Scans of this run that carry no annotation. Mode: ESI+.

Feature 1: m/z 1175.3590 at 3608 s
251.143 13
281.180 40
295.008 11
325.062 20
326.116 10
327.103 11
341.067 17
343.062 12
355.053 100
356.211 14
357.156 7
371.204 9
429.211 56
430.021 24
431.055 39
503.106 23
551.513 15
577.249 8
633.031 8
741.553 7
789.612 8
800.289 13
810.680 10
839.815 9
909.355 25
920.930 7
948.500 13
985.094 18
1002.215 8
1015.048 10
1066.835 8
1103.267 11
1113.291 61
1140.137 10
1158.616 13
1159.247 10

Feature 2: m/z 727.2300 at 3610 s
279.271 4
347.273 4
363.451 17
364.296 37
365.292 23
387.339 4
390.356 4
414.368 15
415.216 8
462.230 5
475.535 6
496.561 5
580.725 5
586.585 20
595.532 4
599.381 5
601.684 13
602.638 50
603.553 17
604.664 7
607.637 36
628.735 6
629.650 92
630.760 9
639.650 10
664.494 6
667.633 22
668.597 14
671.292 4
681.690 9
682.648 21
683.600 100
684.597 70
708.626 5
709.613 27
710.892 12

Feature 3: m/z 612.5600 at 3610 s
313.254 66
339.257 69
355.023 11
356.115 7
357.050 19
577.561 77
595.486 100
596.190 3

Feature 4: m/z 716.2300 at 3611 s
184.104 42
311.268 7
324.224 4
327.121 6
339.376 27
357.120 5
364.330 49
365.060 7
367.395 4
378.371 100
392.366 14
415.351 5
430.113 3
431.078 9
432.194 4
455.205 4
468.542 5
476.544 4
545.548 3
567.477 5
575.650 68
576.470 6
578.627 4
599.820 5
609.397 18
627.381 3
642.596 4
653.843 8
655.004 4
656.427 6
657.635 6
672.743 6
687.809 5
697.878 23
698.740 50
699.497 17

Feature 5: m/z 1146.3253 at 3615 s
268.940 3
281.194 21
325.004 3
340.912 15
355.094 45
369.262 4
371.095 6
429.135 51
445.122 10
503.057 19
503.675 4
519.304 4
577.227 4
651.106 5
768.724 3
784.633 7
788.651 5
810.831 5
811.708 5
862.048 3
873.691 7
973.971 4
983.917 12
984.848 5
1015.790 3
1056.019 5
1083.037 4
1086.768 9
1095.448 4
1110.173 9
1111.304 100
1127.461 5
1128.470 22

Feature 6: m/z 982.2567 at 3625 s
224.049 6
251.022 5
265.073 5
265.980 6
267.127 31
268.021 14
281.042 59
282.103 23
297.330 18
298.215 9
299.204 5
300.227 5
325.052 15
341.023 67
342.000 24
355.071 64
356.136 47
359.151 9
371.111 100
372.198 60
372.958 9
429.142 49
430.234 41
433.353 13
444.498 7
445.146 72
446.152 78
503.301 12
504.231 17
519.194 15
520.296 24
521.254 7
594.364 5
923.558 5
948.013 5
964.969 6

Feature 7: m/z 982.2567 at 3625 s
249.065 4
250.990 7
265.025 5
266.889 27
280.953 46
297.001 10
298.991 5
324.945 9
326.993 4
341.003 52
355.032 92
371.036 100
405.239 8
415.132 7
429.056 53
431.129 4
433.224 27
434.236 4
445.106 89
503.063 14
519.134 30
521.243 3
964.125 6

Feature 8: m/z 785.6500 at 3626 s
184.013 100
601.585 7
602.589 12
644.633 10
725.587 54
726.569 99
767.674 33

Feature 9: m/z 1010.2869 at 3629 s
207.041 10
209.020 7
249.047 8
251.012 19
265.093 7
267.018 49
269.092 9
281.007 73
310.213 8
325.075 25
327.100 8
341.161 34
355.159 78
371.174 75
374.183 8
402.254 8
429.192 49
445.237 100
488.329 9
491.183 7
503.284 33
519.170 26
566.267 7
637.095 9
713.241 8
725.472 7
727.548 19
728.542 95
729.569 16
756.743 16
809.854 7
810.543 9
895.958 8
949.411 13
951.006 8
992.815 19

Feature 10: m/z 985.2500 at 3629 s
249.959 14
250.989 21
266.970 48
267.995 26
269.073 15
281.122 74
282.122 38
283.132 26
298.168 23
325.086 15
341.057 75
342.054 37
343.152 32
355.165 94
356.100 89
357.171 52
358.222 39
371.147 100
372.258 87
373.147 64
374.311 28
418.092 16
430.208 40
431.230 28
432.160 24
445.151 63
446.211 69
447.195 56
448.225 55
503.087 19
519.408 21
520.224 23
521.243 30
522.243 21
675.615 16
967.767 25

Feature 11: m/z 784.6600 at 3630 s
146.982 100
184.073 73
264.269 3
441.237 3
579.535 45
601.516 47
725.506 13

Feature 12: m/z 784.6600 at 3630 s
184.003 3
601.559 13
604.648 3
642.727 4
643.596 26
725.526 100
726.485 4
766.651 20

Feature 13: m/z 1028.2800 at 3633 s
355.189 21
373.239 24
403.390 21
405.312 30
429.138 37
430.421 22
444.331 58
491.010 23
501.517 23
547.621 23
577.748 61
583.606 32
607.567 27
623.696 26
639.619 22
658.233 43
725.556 43
745.612 23
751.537 31
784.552 39
810.864 34
818.871 22
862.699 23
868.948 22
881.677 44
930.473 36
965.917 22
967.763 36
968.719 27
969.664 30
985.348 22
993.090 52
996.649 39
997.844 41
1010.229 100
1010.990 61

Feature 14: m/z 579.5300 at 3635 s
125.140 4
135.075 9
136.039 5
137.066 11
138.132 5
139.125 5
149.087 7
150.198 5
151.163 8
163.131 7
165.149 7
166.176 5
179.212 4
221.270 5
222.237 5
239.195 38
240.303 42
241.268 15
247.253 21
248.233 22
249.297 9
265.246 70
266.244 100
267.224 41
268.152 4
313.322 12
314.314 15
315.336 8
321.320 9
322.375 17
323.387 12
342.375 4
504.600 10
523.593 4
561.582 17
562.474 4

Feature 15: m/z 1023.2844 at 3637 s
246.121 17
285.213 31
313.174 11
371.162 26
389.262 9
432.118 10
517.412 10
521.190 11
576.497 23
601.678 12
631.679 32
665.618 9
684.017 34
697.645 21
736.439 23
774.531 31
829.040 7
832.349 24
833.794 12
858.469 43
860.589 15
912.642 19
962.757 13
963.673 13
981.382 12
988.053 8
993.571 10
1005.835 100
1006.837 31

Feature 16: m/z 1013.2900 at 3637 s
281.175 40
282.167 18
297.163 15
341.122 31
355.123 53
356.068 19
356.979 29
358.286 14
365.325 15
371.161 100
372.207 48
373.129 62
386.209 18
429.254 57
430.319 43
431.048 22
445.059 71
446.455 55
447.263 62
500.747 37
504.180 18
569.291 21
576.432 44
596.271 17
605.675 33
699.606 15
729.484 54
731.639 15
752.624 20
759.479 22
769.881 22
787.972 15
803.618 38
950.739 16
984.828 16
995.711 68

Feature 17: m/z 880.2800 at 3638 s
163.060 4
223.063 4
237.079 100
238.080 26
239.076 23
311.098 6

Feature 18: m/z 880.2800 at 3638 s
237.030 11
238.006 5
239.012 3
609.149 4
830.402 11
831.255 100

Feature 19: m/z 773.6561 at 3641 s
183.971 100
184.799 4
632.623 17
755.691 16

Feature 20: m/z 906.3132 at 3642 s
237.165 9
281.100 14
299.911 19
341.070 26
355.103 49
429.088 100
430.016 11
504.556 21
505.461 10
506.430 26
507.535 17
560.361 12
561.374 12
562.376 12
587.370 10
590.513 9
621.501 11
721.597 13
774.773 10
821.793 20
824.724 70
825.787 13
829.239 78
829.859 14
842.907 33
843.872 14
845.735 22
846.685 29
847.675 15
860.846 38
861.889 15
869.914 13
870.747 10
887.778 46
888.780 41
889.859 15

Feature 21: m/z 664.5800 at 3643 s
287.211 5
288.230 8
289.249 3
341.343 22
342.315 45
343.335 27
362.273 5
363.277 4
551.394 3
552.382 12
607.567 12
608.477 87
629.594 23
646.661 16
647.615 100
648.242 4

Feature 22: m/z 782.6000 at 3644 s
184.055 3
390.341 6
392.337 7
393.324 10
394.315 4
420.356 9
421.360 15
422.370 8
641.667 100
642.424 4
722.639 5
723.601 14
764.669 8

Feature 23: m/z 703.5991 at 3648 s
184.073 100
339.290 17
340.293 16

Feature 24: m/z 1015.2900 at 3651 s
245.211 18
268.100 15
268.996 16
282.074 16
285.021 13
356.170 16
357.081 51
358.017 17
359.155 22
374.168 26
431.075 32
447.189 38
504.280 15
505.862 14
670.810 16
731.648 15
740.565 14
769.952 18
802.854 16
810.714 100
811.687 30
827.750 20
847.705 19
851.865 13
853.787 24
868.931 23
884.808 20
929.944 13
951.083 29
952.123 31
954.911 46
955.878 15
971.865 28
981.983 15
997.015 74
997.863 98

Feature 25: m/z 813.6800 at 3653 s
184.013 100
185.038 6
628.575 32
629.594 3
753.690 17
754.679 7
795.720 12

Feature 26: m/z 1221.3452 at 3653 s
267.135 11
337.257 12
355.000 8
371.217 11
429.090 10
430.010 26
431.010 10
505.291 7
622.487 4
649.616 15
651.337 8
686.735 4
784.792 8
809.890 9
810.746 5
859.578 6
871.795 8
891.553 6
905.393 10
933.473 12
964.221 6
1002.573 16
1171.247 8
1186.141 7
1187.350 100
1204.394 15
1204.998 8
1206.842 5

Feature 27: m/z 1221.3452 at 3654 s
252.098 6
281.082 13
355.177 17
356.123 7
372.131 19
427.396 12
429.235 14
430.230 21
445.098 36
449.500 5
504.224 9
505.004 14
603.440 17
652.227 9
720.597 7
791.709 9
808.849 23
824.639 21
942.975 22
964.906 23
967.326 16
969.817 35
1093.850 35
1162.077 12
1163.412 28
1170.491 18
1177.154 6
1186.337 100
1189.261 29
1203.435 29
1204.193 6

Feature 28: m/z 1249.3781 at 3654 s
264.947 6
267.041 6
281.081 33
282.085 10
297.122 5
325.034 17
326.039 6
341.011 23
341.964 9
343.041 15
355.037 50
356.046 49
357.113 18
371.215 16
371.915 7
373.034 6
416.243 4
429.184 70
430.132 65
431.127 27
445.089 10
446.136 7
503.108 44
504.092 18
505.138 20
578.132 5
593.366 4
801.440 5
815.727 8
952.714 5
965.551 4
1151.207 4
1167.003 7
1171.090 7
1187.294 100
1232.594 11

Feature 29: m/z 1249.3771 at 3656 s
250.898 4
265.092 3
268.085 7
281.080 26
282.193 6
295.291 9
325.067 3
325.932 10
327.069 5
341.035 35
342.070 38
355.157 50
356.069 15
359.119 6
370.444 12
372.262 25
415.133 6
416.040 11
429.086 49
430.094 69
445.097 14
446.212 16
503.142 66
504.193 58
520.286 6
578.155 13
593.344 9
725.116 4
889.982 10
1184.406 6
1185.067 14
1186.386 100
1205.987 8
1231.990 15

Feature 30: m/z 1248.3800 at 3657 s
250.944 8
267.002 7
281.085 18
297.063 3
324.980 3
340.990 39
355.079 68
371.215 21
389.471 3
399.201 4
415.148 4
429.157 100
445.233 21
503.093 52
519.098 4
634.590 5
651.111 7
741.226 7
856.545 3
1127.870 4
1168.518 4
1184.029 9
1185.394 59
1248.382 6

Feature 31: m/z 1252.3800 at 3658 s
267.203 13
282.286 5
327.076 11
341.155 18
342.049 25
343.058 10
355.087 48
356.261 7
357.147 13
371.206 34
372.077 17
373.135 27
400.960 9
415.121 44
429.148 19
430.112 49
431.087 29
432.232 13
433.254 14
448.292 26
449.237 6
503.151 16
504.263 32
505.152 25
506.128 55
1186.297 14
1188.346 23
1189.391 100

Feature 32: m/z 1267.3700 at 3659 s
479.457 40
557.197 62
607.280 43
635.021 17
794.289 52
821.301 59
828.511 43
845.627 18
897.179 48
916.019 17
928.916 23
955.394 35
960.025 66
971.612 30
974.083 23
996.899 49
1052.813 59
1064.794 97
1084.765 38
1119.455 100
1136.320 33
1175.893 44
1208.126 37
1209.062 45
1229.897 26
1251.309 36
1252.336 82

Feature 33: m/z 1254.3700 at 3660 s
265.093 17
267.970 10
281.273 21
283.077 31
284.127 12
341.005 12
342.106 24
343.031 40
355.108 35
356.114 29
357.107 85
358.132 66
358.983 14
371.195 10
429.129 39
430.112 13
431.179 55
432.152 20
433.137 25
434.098 11
445.134 11
448.191 11
504.300 29
505.136 19
506.257 14
521.077 16
524.248 10
581.050 19
627.374 12
785.665 12
1008.626 10
1175.427 16
1190.804 50
1191.605 100
1236.355 38
1237.113 12

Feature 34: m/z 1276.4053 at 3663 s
324.979 12
372.319 17
497.194 12
503.155 19
609.918 11
702.362 25
728.872 10
810.806 46
828.696 11
846.756 11
900.650 12
924.537 9
957.729 11
967.199 26
968.864 100
969.800 32
980.193 11
984.973 10
992.671 25
993.290 25
1004.630 10
1052.173 26
1072.798 16
1142.544 19
1143.645 10
1187.908 11
1191.628 12
1214.070 10
1217.320 25
1218.262 17
1223.512 11
1233.577 30
1244.149 19
1245.207 27
1259.140 17
1260.658 13

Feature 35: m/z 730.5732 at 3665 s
339.319 23
364.272 66
364.925 4
367.332 21
392.339 100
712.609 24

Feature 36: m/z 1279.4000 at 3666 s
327.947 31
355.100 49
356.155 37
371.230 32
386.090 14
416.315 13
430.078 15
461.092 38
518.972 15
531.308 21
547.242 23
550.400 36
659.705 18
717.451 16
740.032 31
771.574 31
785.468 58
803.955 20
807.774 20
863.724 24
874.651 14
879.701 21
881.870 16
896.291 14
916.038 22
959.608 34
1006.731 13
1023.517 40
1096.802 15
1142.822 26
1150.051 26
1219.090 39
1219.750 23
1220.509 50
1234.431 15
1261.350 100

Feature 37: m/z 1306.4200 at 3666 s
430.117 21
543.356 47
576.527 29
616.672 17
620.576 68
621.226 100
627.727 52
721.299 15
744.522 13
779.327 21
785.308 41
901.778 18
988.091 39
991.516 60
997.856 20
999.001 61
1001.358 40
1014.959 39
1050.870 63
1072.697 41
1102.577 64
1160.758 22
1232.203 28
1243.275 33
1258.212 21
1289.371 97

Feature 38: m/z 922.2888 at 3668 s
266.977 31
281.087 21
305.979 31
306.938 9
325.075 14
341.097 39
355.033 98
371.059 100
371.947 9
429.129 44
445.170 56
503.286 12
519.191 20
577.171 11
593.028 10
639.593 10
700.611 9
737.759 9
740.744 10
782.664 30
810.715 34
811.702 58
819.525 12
826.777 12
835.542 12
837.755 95
838.454 19
846.626 9
860.675 12
862.014 19
862.681 30
863.830 22
879.570 20
886.658 16
904.785 49
905.700 15

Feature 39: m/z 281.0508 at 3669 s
113.085 4
123.071 7
135.107 4
155.174 4
165.153 4
167.109 4
169.142 8
179.200 3
183.193 7
193.122 4
205.108 8
207.111 8
219.135 4
221.142 22
223.039 6
225.128 6
235.181 13
245.239 24
246.122 6
253.131 14
263.161 100
264.083 11

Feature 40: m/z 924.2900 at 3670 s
267.025 11
282.917 9
299.240 9
327.903 8
341.117 10
342.154 9
355.121 34
356.022 12
357.200 24
371.208 51
372.211 22
373.301 25
429.192 12
430.044 17
431.208 19
445.059 33
446.075 9
447.169 16
532.707 10
775.608 12
777.734 8
784.786 100
795.726 9
802.954 11
808.538 8
812.578 9
839.910 9
840.774 9
864.643 27
865.798 9
866.469 11
888.599 9
903.939 11
906.108 49
906.746 42
907.565 14

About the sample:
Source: Mus musculus
Mass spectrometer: LTQ Orbitrap Velos
Time: 4 days
Material: lung
Method: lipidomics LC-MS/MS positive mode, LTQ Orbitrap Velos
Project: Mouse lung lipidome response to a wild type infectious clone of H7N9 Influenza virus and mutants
